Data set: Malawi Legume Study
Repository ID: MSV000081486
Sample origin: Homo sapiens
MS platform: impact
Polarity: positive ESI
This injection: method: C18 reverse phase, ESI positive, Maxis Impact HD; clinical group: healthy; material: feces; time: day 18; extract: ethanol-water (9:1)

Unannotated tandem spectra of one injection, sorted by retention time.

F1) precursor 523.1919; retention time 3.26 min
- strong, 25-100%: 301.118 283.109 241.095
- weak, 0-25%: 347.162 302.118 302.083 284.110 266.077 255.114 242.098 226.071 197.072

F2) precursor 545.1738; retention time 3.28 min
- strong, 25-100%: 545.176 499.138 369.145 323.099
- weak, 0-25%: 528.097 523.767 514.983 500.134 477.485 428.941 400.127 399.097 381.114 370.146 355.141 325.111 324.109 299.159 297.060 282.035 280.110 180.979

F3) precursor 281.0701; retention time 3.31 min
- strong, 25-100%: 279.154 279.119 267.058 263.228 258.049 257.127 255.115 251.004 245.064 241.095 236.054 232.996 211.068 207.013 197.048 189.007 188.046 149.131 141.015 115.041 113.024 97.028

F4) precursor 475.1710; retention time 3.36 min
- strong, 25-100%: 299.140
- weak, 0-25%: 475.169 460.079 459.153 454.939 444.099 393.170 370.149 350.922 347.984 340.975 300.142 299.962 290.929 243.031 237.106 225.095 212.091 211.118 180.105 156.078 126.115

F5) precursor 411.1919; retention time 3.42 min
- strong, 25-100%: 411.188 265.152 235.145 177.054 147.042
- weak, 0-25%: 395.977 382.017 381.469 375.415 367.166 363.719 359.008 291.120 265.118 261.121 229.843 178.057 161.097 150.898 146.030 145.033 127.035

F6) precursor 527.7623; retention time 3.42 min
- strong, 25-100%: 527.764
- weak, 0-25%: 508.744 485.212 480.380 461.997 458.957 413.489 401.062 389.413 375.090 341.072 326.373 301.093 273.890 260.906 239.093 234.071 167.020 166.124 132.078 111.044 109.101

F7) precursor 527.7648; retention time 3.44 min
- strong, 25-100%: 527.762
- weak, 0-25%: 475.743 472.111 466.821 450.112 433.468 430.102 417.660 414.312 396.328 389.128 366.195 335.072 329.083 328.022 302.884 295.098 273.112 168.959 122.103 115.037 97.991

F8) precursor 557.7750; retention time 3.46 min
- strong, 25-100%: 557.772 528.270 527.765
- weak, 0-25%: 533.159 528.761 519.752 519.265 518.757 513.427 494.878 470.847 467.705 458.208 457.712 457.213 295.112 163.101 163.063 151.116 150.101 149.095 140.091

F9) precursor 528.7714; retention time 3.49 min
- strong, 25-100%: 528.772
- weak, 0-25%: 527.166 525.993 521.270 520.279 519.768 479.141 457.712 457.203 426.140 416.355 410.269 380.947 335.237 329.088 295.103 260.094 255.214 181.070 163.060 161.129 134.104

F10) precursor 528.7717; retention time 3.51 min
- strong, 25-100%: 528.770
- weak, 0-25%: 520.259 519.763 479.133 458.212 457.711 457.212 457.173 417.354 416.357 410.270 398.341 344.977 255.208 241.071 192.887 175.146 163.061 161.135 145.051 133.050 85.027

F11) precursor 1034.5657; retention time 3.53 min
- strong, 25-100%: 1017.546 1016.525 994.681 976.942 779.100 777.503 760.402 760.313 723.776 711.942 706.163 684.280 578.384 567.730 530.833 463.194 450.503 446.089 329.044 286.267 285.210 185.041

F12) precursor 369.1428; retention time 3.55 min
- strong, 25-100%: 369.139 324.102 323.100
- weak, 0-25%: 367.272 367.233 367.194 364.131 358.167 348.005 327.053 318.674 305.922 280.126 279.105 243.807 241.971 186.997 175.131 145.096 143.005 138.992 117.090

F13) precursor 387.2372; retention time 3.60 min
- strong, 25-100%: 387.237
- weak, 0-25%: 385.293 371.230 368.297 366.938 357.965 353.255 350.168 338.911 336.922 331.933 318.394 307.235 276.040 273.969 273.164 273.062 258.878 229.205 197.121 169.901 114.037

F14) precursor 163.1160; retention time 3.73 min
- strong, 25-100%: 152.988 151.069 149.063 146.025 145.108 140.984 140.060 137.998 137.054 130.970 128.031
- weak, 0-25%: 132.963 83.085

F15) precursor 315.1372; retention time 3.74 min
- strong, 25-100%: 315.134 149.060
- weak, 0-25%: 313.240 299.137 290.993 274.084 249.087 227.873 223.087 210.928 210.089 206.151 187.091 181.033 178.999 177.033 161.004 149.027 122.062 113.056 112.081 98.986

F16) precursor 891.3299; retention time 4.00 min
- strong, 25-100%: 891.325 583.255 297.121
- weak, 0-25%: 863.906 787.709 765.140 762.266 760.291 759.289 745.099 715.337 605.147 587.238 585.261 584.255 583.162 505.604 491.117 338.401 300.896 219.985 87.934

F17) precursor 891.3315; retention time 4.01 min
- strong, 25-100%: 891.327 583.253 297.123
- weak, 0-25%: 788.226 770.176 760.292 759.292 759.214 715.309 639.228 585.257 584.263 584.204 524.227 513.661 359.048 343.009 309.151 298.129 265.935 254.127 82.931

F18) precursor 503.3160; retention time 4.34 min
- strong, 25-100%: 503.322
- weak, 0-25%: 500.378 497.868 486.785 479.161 462.539 460.092 432.494 431.259 426.959 424.024 358.992 337.199 333.003 324.273 274.936 254.932 247.927 175.160 151.077 124.075 88.114

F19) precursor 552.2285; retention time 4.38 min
- strong, 25-100%: 530.213 529.213 511.207 431.250 413.235
- weak, 0-25%: 550.382 550.336 519.533 512.215 494.201 493.185 485.230 449.256 433.242 395.228 288.336 270.121 269.088 264.109 227.187 226.947 117.954

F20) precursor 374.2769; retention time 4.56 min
- strong, 25-100%: 356.266 355.262
- weak, 0-25%: 374.280 357.266 337.252 319.243 254.206 239.178 213.162 209.133 199.150 185.129 159.115 145.101 143.083 119.087

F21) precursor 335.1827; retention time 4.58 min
- strong, 25-100%: 335.179
- weak, 0-25%: 333.203 331.209 330.919 328.932 323.126 317.208 313.158 311.007 310.937 305.086 295.020 287.756 261.230 228.916 211.171 178.014 173.129 170.899 151.009 144.991 84.084

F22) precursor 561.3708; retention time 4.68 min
- strong, 25-100%: 561.363 367.345
- weak, 0-25%: 559.047 540.679 531.099 517.007 500.320 498.172 421.479 368.359 368.328 367.297 312.026 297.252 292.909 289.900 184.090 177.169 177.032 153.993 140.069 131.043

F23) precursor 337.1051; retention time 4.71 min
- strong, 25-100%: 337.104
- weak, 0-25%: 331.233 324.075 321.171 313.215 312.917 308.117 302.884 300.025 295.138 294.913 289.170 283.118 274.918 245.067 232.993 225.117 222.006 208.995 188.919 186.000 183.977

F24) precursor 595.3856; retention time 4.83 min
- strong, 25-100%: 384.338 383.331 141.018
- weak, 0-25%: 593.309 559.359 440.113 401.346 399.319 383.289 367.328 365.322 311.224 283.270 233.153 215.182 201.158 177.042 159.031 133.105 127.059 117.091 84.081

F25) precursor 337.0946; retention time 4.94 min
- strong, 25-100%: 335.136 334.262 331.016 315.153 313.197 311.968 296.873 295.036 289.149 282.992 268.108 251.131 246.923 244.012 240.170 237.018 223.138 223.025 172.970 154.939 153.032 148.942

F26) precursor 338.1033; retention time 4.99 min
- strong, 25-100%: 338.107
- weak, 0-25%: 336.187 331.226 314.895 296.053 285.188 283.118 279.168 279.120 278.060 267.123 265.135 245.079 223.154 209.052 206.928 202.901 184.008 178.039 143.001 140.995

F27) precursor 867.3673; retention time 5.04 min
- strong, 25-100%: 454.174 453.167
- weak, 0-25%: 455.167 437.192

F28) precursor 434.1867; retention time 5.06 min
- strong, 25-100%: 415.212 135.079 119.085
- weak, 0-25%: 416.214 367.653 367.151 300.110 282.143 281.144 136.083 120.090 107.083

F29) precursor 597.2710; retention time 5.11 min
- strong, 25-100%: 597.272
- weak, 0-25%: 584.387 573.788 573.448 562.029 535.415 528.780 508.506 501.223 492.145 480.835 468.899 440.188 377.047 354.111 326.882 312.141 311.138 297.117 268.949 227.115 131.086

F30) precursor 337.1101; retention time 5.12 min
- strong, 25-100%: 335.227 335.096 331.173 329.179 319.047 313.208 297.879 297.150 287.945 287.067 272.696 263.051 250.922 238.972 229.996 193.116 177.005 154.016 125.034 117.991 87.024 80.944

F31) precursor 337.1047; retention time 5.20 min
- strong, 25-100%: 337.105
- weak, 0-25%: 335.224 335.153 335.059 335.007 331.211 322.258 319.897 313.207 297.177 285.951 250.077 226.870 215.172 212.996 204.122 171.127 162.915 147.005 106.968 97.029 89.059

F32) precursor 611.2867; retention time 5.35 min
- strong, 25-100%: 611.288
- weak, 0-25%: 567.642 503.506 494.230 483.014 465.230 424.964 384.219 351.204 331.179 325.155 307.193 297.119 278.123 259.082 253.103 251.121 237.100 221.096 169.105 161.032 111.080

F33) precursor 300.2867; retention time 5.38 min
- strong, 25-100%: 282.279
- weak, 0-25%: 300.290 291.167 286.038 283.279 263.131 258.280 254.262 252.271 247.048 247.022 226.182 212.978 197.141 169.086 135.098 133.061 123.111 97.064 88.078 88.035 84.045

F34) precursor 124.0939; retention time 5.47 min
- strong, 25-100%: 86.099 84.044 83.065

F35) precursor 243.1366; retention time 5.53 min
- strong, 25-100%: 243.135
- weak, 0-25%: 216.146 198.093 197.006 185.027 181.155 158.989 123.087 118.088

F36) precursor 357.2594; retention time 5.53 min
- strong, 25-100%: 357.262
- weak, 0-25%: 348.073 340.133 331.219 326.985 323.353 322.350 321.986 310.315 284.147 263.980 222.962 205.120 200.133 173.143 161.131 146.971 114.055 97.990 81.067 79.057

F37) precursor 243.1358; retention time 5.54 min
- strong, 25-100%: 243.135
- weak, 0-25%: 241.036 235.043 226.211 223.030 206.072 201.164 192.996 188.999 179.038 164.012 159.009 157.994 152.962 150.056 136.051 125.132 90.977

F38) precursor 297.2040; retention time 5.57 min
- strong, 25-100%: 297.205 282.280
- weak, 0-25%: 295.197 284.162 278.204 275.155 274.069 268.085 252.268 243.193 240.267 237.223 232.932 224.087 205.087 185.127 153.040 149.098 138.069 127.112 114.916 76.993

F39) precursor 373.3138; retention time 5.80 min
- strong, 25-100%: 373.315 313.236 85.029
- weak, 0-25%: 371.401 371.300 371.154 338.301 337.708 335.257 326.218 291.159 287.118 231.154 221.061 205.928 196.945 194.989 171.092 170.081 144.103 136.005 100.970

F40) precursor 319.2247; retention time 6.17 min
- strong, 25-100%: 319.227
- weak, 0-25%: 317.211 315.085 314.206 279.993 258.002 256.259 245.144 216.980 190.959 184.076 179.064 177.017 176.948 170.118 166.063 158.995 158.093 134.000 118.926 116.993 90.977

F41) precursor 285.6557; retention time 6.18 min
- strong, 25-100%: 281.040 277.161 276.132 267.185 266.906 265.054 265.028 252.000 249.235 227.020 219.065 208.216 202.075 198.039 193.007 190.966 184.063 151.066 139.032 135.118 125.087 124.998

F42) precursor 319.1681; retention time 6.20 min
- strong, 25-100%: 319.165
- weak, 0-25%: 316.025 299.254 296.063 294.148 281.052 276.837 276.131 275.011 274.117 240.238 240.022 234.966 211.079 207.001 199.118 184.079 177.030 177.016 161.134 115.999 105.114

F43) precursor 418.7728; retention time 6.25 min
- strong, 25-100%: 418.775
- weak, 0-25%: 402.287 396.235 379.171 357.229 353.185 351.709 310.020 303.189 297.172 285.152 268.162 262.042 238.112 228.978 198.970 178.052 174.037 167.045 149.014 129.086 105.111

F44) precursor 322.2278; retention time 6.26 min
- strong, 25-100%: 322.229 303.186 217.129 112.029
- weak, 0-25%: 320.228 304.193 285.243 285.176 241.064 223.051 167.024 149.013 131.002 121.033 99.022

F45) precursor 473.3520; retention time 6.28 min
- strong, 25-100%: 322.728 322.228
- weak, 0-25%: 359.209 342.744 323.226 303.186 285.176 223.047 217.129 149.012 131.001 112.029

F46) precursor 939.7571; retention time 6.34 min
- strong, 25-100%: 640.492 639.489 357.232 339.221
- weak, 0-25%: 641.496 376.245 375.242 358.236 345.238 340.223 321.211

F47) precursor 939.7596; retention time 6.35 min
- strong, 25-100%: 640.491 639.487 357.233 339.221
- weak, 0-25%: 642.473 641.501 375.242 358.235 345.238 340.221 321.212

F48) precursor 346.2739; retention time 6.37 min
- strong, 25-100%: 346.278
- weak, 0-25%: 330.271 329.288 325.167 321.213 307.227 307.139 294.868 285.128 251.196 233.080 227.151 223.181 210.956 184.069 131.000 111.115

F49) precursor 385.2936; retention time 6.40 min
- strong, 25-100%: 385.292
- weak, 0-25%: 383.341 383.273 371.982 370.972 361.165 357.235 346.243 325.942 324.200 311.353 299.074 290.937 284.997 245.188 196.074 188.966 163.117 157.007 152.009 123.116 80.948

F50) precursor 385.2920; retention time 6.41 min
- strong, 25-100%: 385.293
- weak, 0-25%: 383.289 373.234 367.279 351.095 333.055 329.067 326.195 325.246 298.710 285.178 255.136 246.217 232.913 229.112 217.107 216.107 148.057 147.120 124.090 109.064

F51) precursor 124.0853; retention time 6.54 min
- strong, 25-100%: 124.088
- weak, 0-25%: 108.956 106.023 83.063

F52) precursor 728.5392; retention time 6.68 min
- strong, 25-100%: 377.268 374.259
- weak, 0-25%: 551.902 551.401 378.271 375.263 374.761 337.206 243.145

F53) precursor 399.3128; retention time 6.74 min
- strong, 25-100%: 399.311
- weak, 0-25%: 378.905 359.223 338.342 337.196 325.238 313.199 300.142 283.176 264.915 263.116 249.048 244.122 239.204 223.087 203.006 151.017 127.078 126.034 113.094 86.987 85.027

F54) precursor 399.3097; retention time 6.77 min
- strong, 25-100%: 399.309
- weak, 0-25%: 388.027 341.196 287.141 262.928 243.141 242.274 231.077 222.132 217.108 215.033 184.073 180.954 175.014 173.100 167.044 154.022 119.085 109.860 105.073 85.028 81.067

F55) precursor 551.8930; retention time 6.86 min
- strong, 25-100%: 550.272 531.815 528.960 487.095 429.283 369.348 365.281 323.194 320.064 220.029 218.919 203.114 200.198 195.103 186.124 184.073 175.124 121.099 115.076 101.095 87.043 82.946

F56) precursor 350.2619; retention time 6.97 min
- strong, 25-100%: 350.260 231.145
- weak, 0-25%: 332.214 331.220 330.206 314.278 313.278 313.209 275.265 239.241 232.148 224.057 223.049 194.119 179.066 167.025 149.014 131.001 122.041 121.033 112.030 109.103

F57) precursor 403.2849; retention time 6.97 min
- strong, 25-100%: 403.285
- weak, 0-25%: 401.386 401.354 385.005 351.767 350.761 350.261 317.178 313.211 271.234 267.090 251.010 246.154 245.149 231.146 213.162 171.117 165.069 133.106 126.033 125.130 112.031

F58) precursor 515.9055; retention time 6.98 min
- strong, 25-100%: 350.763 350.260
- weak, 0-25%: 387.245 351.262 349.233 331.212 295.191 232.142 231.145 223.050 165.050 121.034 112.030 95.085

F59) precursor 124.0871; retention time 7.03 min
- strong, 25-100%: 124.087
- weak, 0-25%: 81.071

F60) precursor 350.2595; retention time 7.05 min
- strong, 25-100%: 350.260 313.275 239.236
- weak, 0-25%: 332.288 332.218 331.281 331.215 322.380 314.274 314.215 313.211 295.198 240.238 232.116 223.050 207.894 149.015 131.004 121.020 112.031 85.101 81.067
